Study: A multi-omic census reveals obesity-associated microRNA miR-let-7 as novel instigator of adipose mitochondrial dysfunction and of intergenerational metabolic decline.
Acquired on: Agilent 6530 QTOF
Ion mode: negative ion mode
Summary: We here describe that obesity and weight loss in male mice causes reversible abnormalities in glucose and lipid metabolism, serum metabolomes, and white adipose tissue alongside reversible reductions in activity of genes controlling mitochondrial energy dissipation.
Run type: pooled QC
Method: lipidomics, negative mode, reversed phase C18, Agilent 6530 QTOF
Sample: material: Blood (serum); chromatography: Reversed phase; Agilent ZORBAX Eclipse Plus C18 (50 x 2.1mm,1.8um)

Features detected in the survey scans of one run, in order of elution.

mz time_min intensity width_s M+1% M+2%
300.008 0.11 1.4e3 4 - -
219.007 0.11 1.2e3 3 - -
138.020 0.15 1.4e3 12 - -
155.005 0.16 1.6e3 2 - -
441.002 0.16 1.1e3 8 - -
101.005 0.18 1.8e3 9 - -
430.154 0.19 1.4e3 7 - -
353.202 0.20 1.8e3 8 - -
455.108 0.20 1.2e3 2 - -
217.122 0.21 2.2e3 9 - -
218.932 0.21 1.9e3 11 - -
448.178 0.21 1.1e3 11 - -
423.138 0.22 1.4e3 11 - -
219.004 0.22 1.4e3 8 - -
430.158 0.22 1.1e3 3 - -
489.276 0.24 1.4e3 9 39 -
309.175 0.25 2.2e3 9 - -
155.004 0.25 1.5e3 3 - -
256.235 0.26 1.3e3 8 - -
1040.035 0.30 2.6e3 3 - -
113.071 0.50 2.8e3 19 - -
1064.806 0.56 3.0e3 5 23 -
1340.986 0.56 2.5e3 27 34 -
1200.780 0.56 2.2e3 5 - -
1336.754 0.56 1.6e3 4 - -
982.988 0.57 2.2e3 27 25 -
170.943 0.57 1.1e3 8 - -
400.145 0.76 1.8e3 2 - -
430.156 0.76 1.2e3 2 - -
121.031 0.77 2.5e3 5 - -
421.158 0.77 2.3e3 9 - -
423.155 0.77 1.3e3 2 - -
376.099 0.77 1.3e3 4 - -
871.516 0.78 2.5e3 3 53 48
134.865 0.78 1.9e3 5 - -
453.284 0.78 1.9e3 3 - -
219.002 0.78 1.4e3 5 - -
300.009 0.78 1.3e3 3 - -
313.079 0.78 3.3e3 3 35 -
239.126 0.78 3.0e3 2 - -
403.208 0.78 1.8e3 2 - -
563.330 0.78 1.7e3 3 - -
249.148 0.78 1.7e3 4 - -
939.586 0.78 1.5e3 2 54 -
193.119 0.78 1.4e3 2 - -
415.303 0.78 1.4e3 5 - -
311.170 0.78 1.2e3 4 - -
821.493 0.78 1.2e3 3 - -
499.171 0.79 3.3e3 6 34 -
215.034 0.79 3.0e3 12 - -
375.000 0.79 2.6e3 4 - -
169.123 0.79 2.4e3 3 - -
620.300 0.79 2.3e3 4 - -
501.298 0.79 2.2e3 3 - -
132.867 0.79 2.0e3 5 - -
224.025 0.79 2.0e3 5 - -
101.002 0.79 1.8e3 4 - -
292.028 0.79 1.6e3 5 - -
236.975 0.79 1.3e3 3 - -
507.273 0.79 1.3e3 3 - -
292.169 0.79 1.3e3 3 - -
203.025 0.79 1.1e3 2 - -
293.049 0.80 3.1e3 4 - -
295.226 0.80 2.9e3 5 - -
233.026 0.80 2.3e3 5 - -
375.181 0.80 1.9e3 5 - -
209.004 0.80 1.6e3 5 - -
621.316 0.80 1.4e3 4 - -
227.200 0.80 1.4e3 5 - -
255.011 0.80 1.1e3 4 - -
543.352 0.81 3.2e3 5 33 -
239.060 0.81 2.4e3 4 - -
276.992 0.81 2.4e3 6 - -
218.932 0.81 2.4e3 4 - -
283.261 0.81 2.0e3 6 - -
489.275 0.81 1.9e3 6 - -
279.231 0.81 1.8e3 6 - -
433.214 0.81 1.5e3 4 - -
407.190 0.81 1.5e3 3 - -
300.015 0.81 1.2e3 4 - -
253.216 0.82 3.0e3 7 - -
197.963 0.82 2.4e3 6 - -
305.212 0.82 1.8e3 8 - -
359.003 0.82 1.7e3 5 - -
777.462 0.82 1.6e3 4 67 -
138.020 0.82 1.4e3 5 - -
686.322 0.82 1.4e3 4 - -
499.331 0.82 1.3e3 4 - -
181.009 0.82 1.2e3 4 - -
256.236 0.82 1.1e3 5 - -
377.155 0.83 2.2e3 3 - -
305.216 0.83 1.7e3 4 - -
150.999 0.83 1.6e3 5 - -
341.116 0.83 1.6e3 6 - -
306.026 0.83 1.4e3 5 - -
315.252 0.83 1.4e3 3 - -
421.233 0.83 1.4e3 4 - -
481.182 0.83 1.3e3 4 - -
335.215 0.83 1.3e3 3 - -
475.215 0.83 1.2e3 2 - -
